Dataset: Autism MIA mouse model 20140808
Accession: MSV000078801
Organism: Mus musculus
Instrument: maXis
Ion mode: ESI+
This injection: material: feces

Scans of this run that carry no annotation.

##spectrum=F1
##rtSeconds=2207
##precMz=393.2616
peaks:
111.0394(16.6),121.0990(18.2),137.1262(17.4),149.0258(20.6),149.0933(21.9),
161.1441(18.2),163.0809(18.6),168.0417(20.2),173.9674(18.2),175.1515(24.3),
194.9560(17.0),236.1839(18.6),248.1174(20.6),283.2342(19.8),301.2583(18.2),
305.2438(18.2),308.9862(17.8),311.6694(22.3),351.1778(21.9),355.1874(17.0),
357.1801(17.8),359.2764(21.5),371.3999(25.9),376.3525(17.0),391.1651(21.9),
391.2383(30.4),391.3235(21.5),393.2603(100.0)
$$$$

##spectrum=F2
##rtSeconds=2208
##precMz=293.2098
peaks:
95.0627(6.7),132.1018(11.6),136.0828(9.7),143.0639(9.7),149.0545(2.1),
152.1290(10.9),153.0894(7.6),154.0874(6.9),177.9528(1.4),191.9141(10.7),
221.1312(9.3),223.9967(9.5),226.8957(10.0),234.7347(11.8),249.0078(12.0),
251.1459(6.0),270.0591(7.6),275.7219(5.8),277.2155(25.0),279.9577(3.7),
289.7737(2.3),289.9938(3.9),291.1496(8.3),291.1965(9.5),291.2446(6.5),
293.2069(100.0)
$$$$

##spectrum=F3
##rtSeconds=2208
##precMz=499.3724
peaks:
95.0821(13.4),153.1310(13.4),173.0847(13.4),184.0898(16.5),185.1326(13.4),
201.1204(14.3),218.0843(12.6),218.1431(14.0),232.1281(14.8),261.0803(13.4),
279.2304(28.0),279.2595(15.7),298.2421(13.2),314.3466(13.2),340.2935(12.6),
383.2498(14.0),393.1931(14.0),393.2394(19.6),401.2697(16.0),418.3603(20.2),
433.3700(12.9),446.3307(13.7),461.7742(14.0),463.3420(25.8),481.3456(40.6),
481.4380(17.4),497.3588(100.0),499.3749(79.2)
$$$$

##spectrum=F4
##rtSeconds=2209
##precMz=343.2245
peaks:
91.0521(16.1),123.1139(25.4),128.0606(15.6),151.0786(22.4),167.1511(21.5),
173.0926(21.0),179.1139(20.0),184.0682(29.8),192.1345(22.4),197.9325(16.6),
201.0189(17.6),223.2029(17.1),262.2415(19.0),277.2216(20.5),280.2738(15.1),
293.2161(16.6),307.2377(20.5),309.2505(24.4),316.2745(28.8),325.2241(23.4),
325.2665(15.6),327.1915(16.1),327.2346(17.1),333.3091(15.1),341.1671(30.7),
341.2023(35.1),341.3042(31.7),343.2235(100.0)
$$$$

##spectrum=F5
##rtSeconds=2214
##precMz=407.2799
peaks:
109.1076(18.0),123.0433(25.3),124.0401(15.2),137.0554(18.7),149.0630(15.5),
155.0763(15.2),161.1444(14.2),177.1712(17.1),184.0843(15.2),191.1078(14.9),
232.1523(16.1),249.1144(16.1),265.2704(15.2),276.1843(15.8),295.1439(34.5),
298.1533(16.1),327.7599(17.7),342.1931(14.6),343.1937(16.5),356.2600(14.9),
361.3334(16.8),373.2877(17.1),387.2735(15.8),388.3206(17.1),389.3047(19.6),
405.2753(15.8),405.2888(16.5),407.2756(100.0)
$$$$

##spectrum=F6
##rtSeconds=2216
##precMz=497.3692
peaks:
117.0654(25.3),135.1149(22.1),140.0287(21.7),155.0143(22.1),203.1388(21.7),
211.0071(24.4),218.1533(42.4),239.2312(22.1),272.2101(25.3),279.1364(23.5),
306.8091(24.4),316.1329(24.4),363.2484(23.0),386.2021(22.1),429.1620(23.5),
451.3309(21.7),458.2981(23.0),479.2936(24.9),481.3846(27.7),483.1714(26.7),
483.2837(22.6),484.2881(27.7),494.3127(24.0),495.3353(49.8),495.3679(35.9),
495.4041(29.0),495.5735(25.3),497.3645(100.0)
$$$$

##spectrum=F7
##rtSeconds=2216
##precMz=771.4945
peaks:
133.1000(10.0),134.0307(10.8),147.1210(10.4),149.1370(10.4),173.0271(11.6),
185.0757(10.6),208.8464(10.6),227.1323(11.0),248.2082(10.2),271.2268(10.0),
293.2175(10.2),335.2143(10.2),340.3264(10.8),349.2577(10.2),358.2783(10.8),
363.2484(10.2),367.2173(11.6),367.3033(10.0),381.0495(10.2),381.7524(10.6),
408.3145(11.0),432.2612(10.0),518.7476(13.3),753.6510(10.4),768.0760(11.0),
768.5378(11.0),769.6105(11.8),771.4891(100.0)
$$$$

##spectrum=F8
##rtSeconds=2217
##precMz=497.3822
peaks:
95.0860(33.6),97.0662(35.4),104.1128(34.2),107.0829(32.3),121.0947(29.1),
133.0726(38.6),136.0805(38.0),138.0569(32.3),151.1544(29.7),169.1184(32.3),
207.2118(29.7),215.1743(33.6),218.1558(30.4),239.1422(32.3),280.1274(39.2),
283.1608(30.4),307.1437(31.7),313.2715(50.0),335.3524(37.4),374.2028(31.7),
476.3166(30.4),480.2782(32.3),481.3436(47.5),484.3613(32.9),494.3336(71.5),
495.2964(31.0),495.3413(100.0),495.5624(46.8)
$$$$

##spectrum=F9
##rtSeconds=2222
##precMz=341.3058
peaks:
64.9117(90.9),95.1054(69.1),121.0991(76.4),128.0584(76.4),143.0829(67.3),
161.1344(90.9),163.1318(78.2),184.0682(60.0),185.1272(100.0),216.2267(69.1),
225.0933(70.9),232.1130(76.4),241.1605(76.4),241.2007(80.0),242.1311(98.2),
245.8520(94.5),256.1241(60.0),277.2131(58.2),278.2403(78.2),289.1919(56.4),
293.2639(81.8),299.3254(70.9),305.2057(67.3),306.2592(96.4),309.2490(65.5),
339.1172(72.7),339.1874(80.0),339.2549(72.7)
$$$$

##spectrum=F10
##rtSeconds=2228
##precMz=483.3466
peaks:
94.0631(15.4),98.9817(10.3),105.0706(10.8),167.0971(16.4),173.1266(10.3),
185.1291(11.5),192.9650(12.0),193.0396(11.0),197.0942(10.5),200.0362(10.3),
218.1577(16.4),260.1750(10.5),310.1514(13.5),320.8064(11.5),341.3075(34.0),
341.3801(11.5),355.2325(13.7),368.1805(11.2),377.3210(14.7),387.4498(10.8),
423.4187(11.0),445.3677(13.9),446.3782(11.2),463.2195(10.8),472.2719(11.7),
481.2993(24.5),481.3657(31.3),483.3440(100.0)
$$$$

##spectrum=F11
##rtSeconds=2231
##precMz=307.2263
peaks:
59.9649(70.5),108.0881(46.2),109.0785(67.9),135.1218(41.0),137.0052(61.5),
137.0587(55.1),138.0569(46.2),159.0810(56.4),195.1477(67.9),197.1751(42.3),
202.7932(48.7),213.2342(42.3),223.1137(43.6),225.1141(59.0),231.1718(43.6),
239.0130(38.5),249.1792(70.5),273.1755(43.6),277.1788(89.8),280.0442(55.1),
288.1884(57.7),293.1753(88.5),295.2011(50.0),304.7959(38.5),305.1606(73.1),
305.2091(100.0),305.2452(53.9),305.3006(79.5)
$$$$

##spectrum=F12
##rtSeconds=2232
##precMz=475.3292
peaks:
118.0721(28.2),137.0981(24.9),151.1371(32.2),165.0900(29.4),166.0959(24.9),
172.0814(24.9),177.1392(31.1),181.0508(32.8),184.0031(26.6),185.0539(29.4),
187.1452(26.0),239.2309(28.2),240.2346(26.0),250.1917(28.8),257.2259(28.8),
281.2163(42.4),291.2035(29.9),305.2990(26.6),313.2743(64.4),325.2408(25.4),
343.2780(27.1),361.3141(57.6),401.3009(27.1),461.3633(24.9),472.3575(25.4),
473.2395(29.4),473.3105(100.0),473.3578(53.7)
$$$$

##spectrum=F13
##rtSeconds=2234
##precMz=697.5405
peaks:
120.9644(45.7),164.0115(88.6),193.1168(56.2),204.1289(44.8),233.1682(56.2),
258.8199(50.5),279.3323(43.8),286.0857(47.6),310.1791(44.8),323.2360(46.7),
341.3210(50.5),351.2409(43.8),353.2449(73.3),376.0856(55.2),378.3255(52.4),
397.2776(69.5),404.3182(44.8),412.1766(53.3),564.3673(47.6),567.8589(43.8),
614.9877(52.4),634.4001(46.7),680.9958(56.2),693.5156(56.2),693.5603(72.4),
694.4827(75.2),695.5054(100.0),697.5340(96.2)
$$$$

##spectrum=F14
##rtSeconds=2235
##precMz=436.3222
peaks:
123.1184(20.6),147.1188(19.8),148.1093(18.3),149.0570(19.1),172.1105(26.5),
173.1310(20.2),180.9843(20.6),203.1135(21.4),207.1775(17.1),215.0529(20.6),
229.0545(17.9),232.1374(18.7),249.1818(22.6),255.2080(17.9),267.2694(18.7),
269.2234(19.8),273.1823(17.1),301.1447(19.8),318.2368(19.8),330.2850(18.3),
366.2603(18.3),400.3186(22.6),401.3432(19.1),433.2592(29.6),434.2524(18.3),
434.3047(40.5),434.3332(23.0),436.3215(100.0)
$$$$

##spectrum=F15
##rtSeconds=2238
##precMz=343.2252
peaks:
107.0857(80.5),136.9678(43.9),143.0862(64.6),149.0907(45.1),163.1239(45.1),
180.0223(61.0),218.1516(58.6),229.1985(43.9),231.1080(52.4),249.0326(51.2),
269.2291(53.7),273.1752(59.8),277.1762(65.9),277.2160(58.6),295.2383(63.4),
301.1360(61.0),302.1456(59.8),303.1349(54.9),304.2403(45.1),306.2350(50.0),
307.2617(52.4),321.1586(45.1),323.2629(100.0),327.2486(53.7),331.3114(45.1),
331.6771(46.3),341.2076(63.4),341.2682(47.6)
$$$$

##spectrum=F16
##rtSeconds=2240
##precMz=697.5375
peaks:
109.0867(71.0),159.1109(51.6),203.1442(59.1),244.1211(54.8),250.2169(62.4),
274.2180(51.6),298.2457(63.4),305.1809(60.2),337.2773(58.1),339.2667(62.4),
364.3214(51.6),389.3327(52.7),389.4047(68.8),398.2595(52.7),413.2969(73.1),
416.2475(55.9),458.3274(50.5),474.4126(51.6),503.3072(53.7),515.2703(58.1),
537.4968(50.5),570.4047(51.6),612.9034(50.5),634.5192(57.0),694.4694(83.9),
695.3789(69.9),695.4282(100.0),695.4714(53.7)
$$$$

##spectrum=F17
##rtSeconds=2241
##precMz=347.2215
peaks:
84.0667(52.0),127.0027(45.3),131.0523(48.0),135.0754(60.0),139.0630(61.3),
146.1048(45.3),166.1112(53.3),171.1306(49.3),179.1559(69.3),184.0705(65.3),
235.0817(34.7),261.1055(46.7),265.8014(42.7),265.8597(37.3),268.3132(52.0),
277.2555(18.7),281.1228(42.7),289.2134(58.6),293.2224(52.0),307.2162(45.3),
317.0240(41.3),318.2466(69.3),331.3112(24.0),334.2093(60.0),345.2189(48.0),
345.2437(62.6),345.3292(36.0),347.2175(100.0)
$$$$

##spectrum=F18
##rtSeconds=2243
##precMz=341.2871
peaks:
76.9061(29.4),95.0876(31.5),121.1076(39.0),135.1125(28.8),145.1032(26.7),
146.1048(27.4),147.1208(28.8),150.0462(29.4),160.1259(29.4),171.1111(26.7),
173.0530(26.0),174.1271(33.6),187.1560(27.4),198.9601(41.1),209.1162(26.0),
213.1728(26.7),255.2079(30.8),286.9503(28.1),298.2214(32.9),301.1714(30.1),
323.2725(100.0),324.2195(32.2),325.1331(35.6),325.2765(36.3),327.2411(26.7),
339.2382(37.0),339.3263(37.0),341.2867(64.4)
$$$$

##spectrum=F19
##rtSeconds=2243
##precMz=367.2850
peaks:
51.9841(36.3),105.0643(29.0),135.1146(25.8),145.0996(29.0),148.0847(49.2),
158.1241(26.6),159.1179(36.3),175.1451(47.6),213.1611(49.2),215.0932(41.9),
231.1350(43.6),233.8333(35.5),243.2115(27.4),261.1408(46.8),285.2029(29.8),
287.2738(27.4),307.0872(32.3),309.1185(30.6),309.2479(29.0),313.1661(39.5),
329.2369(45.2),335.2570(37.9),347.2607(32.3),350.2313(40.3),352.2362(29.0),
365.1338(29.8),365.2168(41.9),365.2633(100.0)
$$$$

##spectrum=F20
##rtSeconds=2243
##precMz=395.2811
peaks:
119.0898(68.6),145.0995(65.1),149.0177(61.6),155.0908(65.1),155.8669(54.6),
161.1312(48.8),164.1488(65.1),175.1524(72.1),183.1544(52.3),184.0791(53.5),
193.1442(52.3),199.1481(48.8),211.1512(69.8),218.1749(54.6),229.1803(50.0),
237.0552(51.1),268.1959(69.8),275.2263(55.8),276.1837(51.1),306.2271(53.5),
309.2234(76.7),326.2204(48.8),335.2825(55.8),348.1728(55.8),358.2400(59.3),
379.3033(100.0),383.2918(68.6),393.2534(88.3)
$$$$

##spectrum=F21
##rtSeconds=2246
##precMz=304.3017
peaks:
89.0106(13.7),91.0482(14.1),105.0684(16.8),121.0967(16.8),137.9749(16.0),
143.0708(21.8),153.0043(18.7),164.1285(18.3),165.1619(17.6),166.1344(17.6),
177.1630(18.3),183.0280(16.8),198.9911(13.7),203.1584(18.7),212.2319(16.8),
215.1429(22.9),223.1164(16.8),239.1110(21.8),249.9591(13.7),258.1867(13.0),
261.0959(14.9),261.1956(14.9),284.2588(15.6),284.2924(18.3),301.1233(14.1),
302.1687(24.8),302.2509(25.2),304.2979(100.0)
$$$$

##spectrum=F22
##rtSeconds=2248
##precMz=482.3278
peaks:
103.0767(24.4),138.0383(23.8),142.0242(23.3),161.1292(25.9),167.0896(23.8),
200.0617(24.4),212.1672(28.0),218.1326(31.1),219.1400(23.8),221.1403(23.8),
227.2035(24.4),252.2694(28.0),267.2679(29.0),269.1452(26.4),341.3025(100.0),
342.3102(36.3),360.3329(24.9),421.2575(27.5),421.3595(30.1),427.3275(31.1),
463.0275(25.4),464.2777(27.0),464.3179(43.5),465.3367(36.8),479.3106(69.4),
480.3215(51.3),480.4937(36.8),482.3233(60.1)
$$$$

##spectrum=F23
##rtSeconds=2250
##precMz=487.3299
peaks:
79.1068(6.0),84.0851(5.5),122.1078(9.1),123.0434(7.2),145.1022(6.5),
153.0919(7.3),165.0869(7.1),201.0979(7.9),205.0963(6.8),207.1004(8.8),
210.1157(7.1),255.8029(6.2),321.2126(6.3),343.3412(6.0),348.0364(5.8),
367.7649(5.7),382.1996(5.5),416.3375(6.0),417.1331(5.8),449.2974(5.5),
471.4341(5.7),472.2728(22.6),484.2695(9.8),484.7926(8.9),485.3001(10.8),
485.3591(22.2),485.7870(6.2),487.3282(100.0)
$$$$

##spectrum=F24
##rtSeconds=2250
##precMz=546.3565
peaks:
146.9806(29.2),169.0563(20.6),173.0799(19.5),175.1497(16.7),184.0682(24.5),
191.1161(17.1),217.1340(17.1),223.1584(19.5),234.9786(17.5),247.2320(19.5),
283.2579(21.4),292.2908(23.7),295.1705(18.3),296.1004(22.2),327.2851(17.5),
426.4521(20.2),441.2832(16.7),487.2870(61.1),488.2870(23.7),511.3428(16.7),
515.5330(19.1),529.3356(17.1),543.2787(18.3),543.3705(17.5),543.5604(21.8),
544.3206(23.4),544.3490(17.5),546.3534(100.0)
$$$$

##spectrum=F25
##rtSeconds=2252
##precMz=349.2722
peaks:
93.9455(6.5),97.1054(6.5),107.0899(6.1),149.1346(8.1),170.9697(8.9),
179.1671(6.5),184.0742(7.1),201.0415(8.5),207.9279(7.3),211.0332(9.9),
215.1724(7.5),255.1576(6.5),262.1159(8.9),264.2514(7.5),268.0826(9.7),
284.3297(6.5),299.1156(6.5),307.1507(6.5),320.7744(7.1),324.9546(6.7),
333.2438(10.7),334.2900(7.3),338.0999(8.7),346.0472(8.3),347.1606(7.3),
347.2219(48.9),347.3022(6.9),349.2718(100.0)
$$$$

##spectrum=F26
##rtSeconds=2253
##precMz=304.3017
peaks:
56.0387(20.3),81.9185(22.7),109.0743(29.7),109.1034(34.3),121.0071(27.9),
135.1143(19.2),148.1260(30.2),168.1525(23.8),174.1431(23.8),193.1555(26.2),
212.2307(86.6),218.1576(30.2),224.2018(25.6),248.2426(50.6),250.8875(21.5),
264.1736(35.5),265.2023(20.3),266.2655(29.1),267.2983(24.4),268.3038(25.0),
282.1777(25.0),284.2377(25.0),290.2747(20.9),291.1698(27.9),292.6816(23.8),
302.2144(20.9),302.2508(40.7),304.3000(100.0)
$$$$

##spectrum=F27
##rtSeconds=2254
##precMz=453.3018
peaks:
105.0685(17.2),111.0414(16.0),147.0656(21.5),162.0215(29.2),175.1443(13.8),
186.0698(13.8),186.9469(20.9),190.1139(13.8),202.1508(19.6),218.1578(35.3),
219.1132(17.5),233.2533(16.6),240.1393(14.7),244.1555(18.7),263.2372(18.1),
275.1937(14.1),285.1381(13.8),327.1409(26.4),335.2975(15.6),340.2676(15.6),
341.2440(16.6),343.2635(18.4),364.2875(14.4),407.1420(14.4),419.3042(15.6),
450.3260(16.6),451.2899(18.7),453.2962(100.0)
$$$$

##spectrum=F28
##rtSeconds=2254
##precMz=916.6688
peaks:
104.1026(9.4),143.9379(9.7),300.2168(9.5),327.2234(9.5),341.3021(41.0),
342.3086(28.2),343.3059(12.0),368.2146(9.5),441.2902(12.6),457.3257(56.5),
458.3356(46.6),465.1728(9.7),465.3307(10.7),465.3658(10.5),481.2982(9.4),
482.3245(100.0),482.3947(12.4),482.4373(9.4),483.3306(28.1),484.3169(13.0),
487.3632(10.5),504.3071(13.9),541.3982(10.5),546.3586(16.2),617.5647(11.3),
790.9871(9.5),914.6107(9.9),914.6638(13.9)
$$$$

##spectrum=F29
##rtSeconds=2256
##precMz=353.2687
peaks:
68.9834(4.6),109.1055(6.0),111.0582(5.8),142.0785(6.1),143.0900(5.0),
147.9301(6.6),179.1431(6.0),184.0749(6.6),210.1068(5.8),213.1267(5.5),
224.1752(8.4),264.2738(5.5),267.9652(4.5),281.0232(4.6),291.2275(5.7),
293.2057(5.4),314.2866(5.0),319.2126(5.8),326.2999(6.4),331.0692(6.4),
350.2096(5.3),350.2728(7.4),351.0026(5.1),351.1964(5.8),351.2451(35.1),
351.3405(5.1),351.7630(6.9),353.2653(100.0)
$$$$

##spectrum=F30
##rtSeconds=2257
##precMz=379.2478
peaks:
54.0267(7.7),95.0877(3.9),128.1143(4.4),137.0654(5.2),137.1004(3.8),
149.1440(5.3),168.1316(4.4),185.1295(4.5),187.0636(4.4),200.9226(4.5),
213.1612(5.0),234.1527(6.8),262.0188(4.3),264.2088(5.0),268.2741(6.3),
270.0455(4.1),296.6851(5.2),300.1682(5.3),310.7253(4.6),323.2892(4.6),
345.0152(5.1),350.3170(4.7),360.2601(3.8),366.1984(4.2),367.2303(4.9),
377.1758(8.3),377.2587(32.6),379.2446(100.0)
$$$$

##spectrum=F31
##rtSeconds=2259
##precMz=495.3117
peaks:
68.0763(37.9),124.0356(34.3),174.0956(40.0),192.0404(35.7),201.1257(35.7),
204.1367(80.0),215.1311(33.6),216.1372(35.7),217.1431(47.2),223.0806(39.3),
227.1649(33.6),233.1164(32.1),266.9600(32.1),270.3212(46.4),271.2133(32.9),
285.7425(34.3),300.3542(34.3),327.1801(32.1),338.0846(32.9),340.8433(32.1),
376.2589(39.3),378.1975(38.6),395.2526(46.4),434.8648(32.9),452.3696(41.4),
453.3565(45.0),481.2756(51.4),493.3138(100.0)
$$$$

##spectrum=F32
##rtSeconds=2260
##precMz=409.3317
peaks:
119.0726(18.7),123.0411(15.7),148.1091(22.0),153.0844(17.9),167.0996(16.4),
171.0164(17.9),173.0951(18.3),184.0773(32.1),189.0298(15.7),190.1221(29.1),
215.1460(18.7),230.1509(16.8),255.2083(15.7),262.2542(31.3),265.2542(18.3),
297.1892(16.4),341.1978(16.4),351.3380(17.2),365.3053(19.8),368.0811(16.4),
389.1882(35.1),389.2206(17.2),390.2531(16.0),391.1964(18.7),392.3259(16.4),
407.2771(50.4),407.3134(18.7),409.3272(100.0)
$$$$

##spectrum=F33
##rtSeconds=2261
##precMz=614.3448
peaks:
104.1006(24.3),121.1121(22.8),140.1087(30.6),146.9884(22.3),150.1244(22.8),
151.0688(23.3),180.1078(23.3),250.1731(22.3),267.1650(23.3),303.1594(25.2),
319.2187(27.7),329.1761(24.3),329.2427(31.5),354.3784(23.3),371.2236(22.8),
457.0601(27.2),465.2267(32.0),473.2141(23.3),487.2794(29.6),488.2872(33.0),
546.3488(100.0),582.4078(24.8),595.7032(28.6),596.4800(23.8),599.4266(28.6),
611.3625(22.8),612.3785(27.2),612.4220(37.9)
$$$$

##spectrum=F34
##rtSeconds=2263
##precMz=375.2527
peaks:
93.0705(4.3),121.1012(5.0),123.1182(4.1),128.0740(3.3),179.1749(4.4),
184.0788(3.4),206.1139(3.6),210.1442(3.7),215.1401(3.4),218.0636(4.0),
225.1467(3.4),227.2021(3.8),229.1926(3.4),265.2314(3.4),272.7154(4.0),
273.1063(4.6),279.1961(3.8),289.1037(3.5),306.9865(3.3),313.2685(3.9),
315.2248(3.1),323.2646(3.9),331.2573(3.2),335.1118(3.1),336.1173(3.8),
356.4099(3.7),373.2764(4.6),375.2497(100.0)
$$$$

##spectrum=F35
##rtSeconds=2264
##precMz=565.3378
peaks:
129.1270(21.4),137.0540(17.7),156.0608(23.6),170.0633(20.3),188.0741(24.4),
256.2162(18.4),264.2651(18.1),266.3076(22.5),277.1432(19.2),280.1937(19.6),
288.1274(18.8),326.2208(21.8),331.2247(17.7),342.2474(20.7),361.3256(21.0),
398.0217(22.1),476.3681(19.9),507.3198(22.9),524.3383(32.1),548.3806(18.8),
552.3159(18.1),562.3117(22.1),562.3423(21.8),562.3821(18.8),563.3596(20.7),
563.4938(19.6),563.5410(22.9),565.3294(100.0)
$$$$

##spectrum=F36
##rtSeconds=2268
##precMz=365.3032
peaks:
109.0642(49.3),131.0824(46.7),135.1082(63.6),153.1216(49.3),163.1142(57.1),
171.1520(53.2),173.0876(61.0),181.1043(50.6),219.2226(48.1),222.0165(53.2),
254.0761(100.0),261.1900(79.2),263.1249(70.1),271.2405(62.3),286.2983(50.6),
290.1636(46.7),296.1898(53.2),299.0851(46.7),300.6725(76.6),302.3228(46.7),
304.0332(55.8),316.2679(55.8),324.7508(50.6),331.2400(46.7),349.2621(62.3),
350.3348(57.1),363.2488(98.7),363.2848(79.2)
$$$$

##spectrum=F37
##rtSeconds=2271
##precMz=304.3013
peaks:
117.0719(11.8),120.0924(13.7),123.0940(8.6),158.8679(11.3),161.0936(13.1),
166.0986(16.1),174.0985(10.5),197.9324(11.5),205.1644(11.0),212.2379(7.5),
218.1635(9.1),228.0983(12.3),230.9359(9.9),236.1381(8.0),243.1344(9.9),
257.1082(11.8),274.1656(8.9),289.2086(6.7),291.1088(9.9),291.3429(4.0),
299.9998(11.8),302.1424(8.9),302.3083(7.0),304.2979(100.0)
$$$$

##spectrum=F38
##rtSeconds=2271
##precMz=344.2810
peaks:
135.1154(86.9),151.0694(35.1),158.0969(39.5),163.1469(40.4),168.9735(38.6),
174.1274(40.4),177.0520(36.0),184.0816(43.8),187.1482(44.7),251.1806(35.1),
252.2500(46.5),264.2684(72.8),265.2736(36.0),266.2461(42.1),267.1618(40.4),
275.2003(37.7),282.2824(33.3),285.1953(35.1),289.1342(36.8),294.2929(45.6),
298.2779(36.8),306.2758(37.7),308.2561(43.0),313.1138(42.1),321.0449(37.7),
326.2643(100.0),327.2766(39.5),341.2881(35.1)
$$$$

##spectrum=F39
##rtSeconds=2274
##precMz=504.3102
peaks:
125.1009(23.8),142.0632(19.2),149.1356(18.8),165.0913(20.0),199.0896(22.3),
228.0383(22.3),253.2460(26.9),262.1063(19.2),265.2544(18.8),268.1640(19.2),
279.1565(30.4),356.3916(22.7),402.2263(18.8),407.0661(20.4),421.2224(25.0),
421.3061(18.8),435.2366(38.1),452.8109(23.1),461.2791(49.2),467.3463(78.9),
471.3615(19.2),476.9417(21.2),501.3502(100.0),501.4462(27.7),502.3135(58.8),
502.3606(51.9),502.4474(23.8),504.3133(84.6)
$$$$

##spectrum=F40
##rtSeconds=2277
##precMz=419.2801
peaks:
91.0520(11.3),112.0557(12.1),133.0610(14.4),150.0489(10.3),150.8220(14.4),
152.0626(13.1),155.0675(11.9),155.0861(11.6),163.0859(10.8),171.0648(15.7),
172.9669(16.2),205.1615(10.8),213.0163(12.1),217.0752(11.3),227.2071(9.8),
240.2163(11.6),246.1542(11.6),294.1257(12.9),323.2557(27.1),324.2449(12.6),
343.9453(13.7),354.2660(10.6),361.2727(12.4),369.1621(12.4),403.2674(11.6),
416.3011(11.6),417.3341(44.1),419.2755(100.0)
$$$$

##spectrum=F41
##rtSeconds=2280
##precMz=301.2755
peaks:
143.1091(57.4),157.0910(75.0),162.8271(52.9),167.1485(58.8),181.1608(69.1),
182.1551(85.3),212.2221(16.2),227.1384(50.0),227.2583(100.0),233.8795(85.3),
245.0825(38.2),245.2638(60.3),247.0975(61.8),256.1814(86.8),265.2576(51.5),
273.1526(58.8),285.2760(55.9),299.1053(67.6),299.1706(36.8),299.2146(80.9)
$$$$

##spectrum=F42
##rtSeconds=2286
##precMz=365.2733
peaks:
123.0461(73.4),124.0435(16.4),137.0580(22.5),146.1075(14.2),163.0736(12.3),
166.1653(17.8),167.0919(11.8),181.8251(15.6),193.1225(14.2),207.0629(12.3),
226.0189(11.5),237.1414(11.8),248.1128(24.9),250.1152(11.5),299.1739(14.2),
305.2557(15.9),307.2725(13.7),311.8485(12.9),324.1934(17.0),329.2484(11.8),
333.2391(100.0),334.2462(21.9),334.2826(14.2),346.9650(13.1),347.2540(12.1),
350.2901(12.3),363.2502(31.0),363.2803(14.5)
$$$$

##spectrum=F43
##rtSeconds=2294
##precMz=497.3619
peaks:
126.0391(15.5),185.1300(15.1),187.1185(13.9),202.1308(19.9),203.0936(14.8),
231.1266(15.1),235.2012(16.4),273.1823(14.8),280.1309(15.5),294.3103(16.1),
296.1689(18.9),309.1124(19.9),319.1384(15.5),326.2213(14.8),327.2708(14.8),
373.1575(16.4),413.3629(17.7),430.2971(37.2),433.3123(15.1),438.3477(14.2),
453.3783(17.7),466.5081(19.9),484.3396(14.8),494.2920(19.6),494.3445(18.3),
494.5071(14.2),495.3442(60.9),497.3613(100.0)
$$$$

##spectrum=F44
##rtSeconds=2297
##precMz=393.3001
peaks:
115.0730(11.1),118.0721(11.1),130.1547(10.2),179.1481(12.1),181.0908(13.6),
184.0731(12.6),199.1424(14.6),214.1202(11.6),215.1377(11.4),239.0586(10.4),
239.2154(13.6),261.2596(10.6),265.1598(10.9),271.0757(10.4),280.0901(10.9),
300.6782(10.4),336.2224(11.4),336.2626(10.9),357.2057(11.4),372.3080(10.6),
375.2604(11.4),390.2131(19.8),390.2958(10.6),390.3420(11.1),391.2084(11.9),
391.2474(10.4),391.3218(26.5),393.2968(100.0)
$$$$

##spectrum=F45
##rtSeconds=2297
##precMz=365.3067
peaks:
119.0897(10.8),123.0423(38.0),123.0627(14.3),133.0998(12.9),151.1125(11.1),
152.0746(11.6),179.9634(12.9),198.1839(11.6),268.9845(12.1),291.9536(12.9),
292.9568(12.7),304.2261(11.6),305.2536(11.3),306.2401(14.3),316.1677(11.3),
334.3037(12.9),335.3152(15.4),339.2957(11.9),347.2073(12.7),347.2944(62.8),
348.2916(25.9),351.2889(12.1),351.3523(14.3),363.2427(28.0),363.2874(100.0),
363.6572(14.6),363.7065(11.1),365.3014(35.3)
$$$$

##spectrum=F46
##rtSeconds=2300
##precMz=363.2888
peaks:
99.9255(6.3),104.9707(6.1),106.0634(5.8),119.0899(6.9),123.0439(6.0),
203.0876(5.8),226.9434(6.6),229.1775(6.6),237.0708(6.8),247.1879(6.9),
252.2531(7.2),295.1086(6.8),300.1891(7.5),301.1994(7.1),311.1499(5.8),
313.1066(6.0),321.1765(6.4),321.2336(7.1),333.2071(6.0),335.7563(6.0),
342.8435(7.4),347.2896(7.8),349.2091(7.5),360.2869(5.4),361.1140(5.7),
361.2307(12.9),361.2589(13.3),363.2850(100.0)
$$$$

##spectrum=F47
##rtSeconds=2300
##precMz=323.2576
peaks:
86.9090(10.5),91.0539(10.5),120.9786(9.9),136.1105(10.8),146.9474(11.6),
149.1334(15.2),165.0853(10.5),193.1192(11.9),200.1766(12.7),205.1900(10.8),
228.1942(11.6),235.1154(11.6),239.1942(11.6),261.1379(11.0),265.1763(14.1),
265.2605(11.3),267.1487(9.9),267.2365(15.5),269.2132(9.9),277.2160(9.7),
303.2701(12.7),306.2553(11.6),307.2513(10.5),307.2967(13.0),321.1124(11.3),
321.1552(23.5),321.2400(96.4),323.2553(100.0)
$$$$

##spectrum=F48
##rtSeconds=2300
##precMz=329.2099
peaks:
54.0589(10.0),54.9087(6.7),93.0686(9.0),107.0850(11.5),108.0891(9.8),
117.0696(8.7),125.0941(7.1),145.1023(7.1),176.2142(7.3),190.0809(9.8),
202.1310(7.5),205.1843(6.7),217.0400(8.5),218.1514(7.3),219.1984(8.8),
231.2048(9.0),242.0886(8.8),259.2036(9.4),277.2149(23.7),278.2106(15.8),
289.2051(7.7),292.2259(9.4),297.0965(6.9),309.2435(8.7),310.2472(7.5),
327.1975(8.8),327.2303(8.7),329.2078(100.0)
$$$$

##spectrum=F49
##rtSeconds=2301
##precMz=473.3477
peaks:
121.0990(16.8),159.1110(17.2),166.0986(19.4),167.1021(16.4),175.0547(16.8),
176.0691(27.6),203.1415(17.5),218.1476(17.5),219.1828(20.9),242.1060(16.0),
245.0417(16.0),261.1507(17.9),263.0919(17.9),275.2002(22.0),290.1290(16.4),
298.8711(17.2),344.1740(19.4),344.3437(16.4),366.4538(16.8),384.1102(16.8),
397.2624(20.2),417.3397(18.3),425.2902(16.4),453.3280(28.0),461.4191(16.4),
470.3692(35.4),471.3229(47.0),473.3445(100.0)
$$$$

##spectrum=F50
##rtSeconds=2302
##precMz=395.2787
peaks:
124.0133(29.0),128.0559(25.7),133.0540(22.4),135.1193(22.4),151.1175(21.9),
159.1135(24.6),185.1161(22.9),213.1700(25.7),225.1526(25.1),254.2401(22.9),
255.2207(25.1),264.2671(21.9),270.1829(24.6),317.2867(42.6),318.2822(26.2),
323.8582(26.8),329.2099(37.7),329.2433(44.3),330.1325(25.1),335.2586(22.9),
356.8829(22.9),376.3130(22.4),379.2515(24.0),379.3005(26.8),392.3492(25.7),
393.2020(36.1),393.2971(100.0),395.2774(90.7)
$$$$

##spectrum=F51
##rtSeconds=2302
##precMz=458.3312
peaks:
141.0894(17.9),165.0929(16.8),172.0762(22.2),173.0975(16.5),173.1394(16.8),
176.0990(17.9),190.1335(19.7),202.1202(66.0),218.1163(17.2),218.1537(20.8),
219.2278(23.7),226.1532(21.9),231.0354(17.9),245.1755(18.6),279.2291(22.6),
282.2910(18.6),337.2773(17.2),357.2737(22.9),370.3388(19.0),371.2216(17.2),
397.3830(19.4),417.3639(21.1),424.2778(21.5),438.3033(28.7),455.1751(33.0),
455.3166(20.8),456.3087(42.3),458.3247(100.0)
$$$$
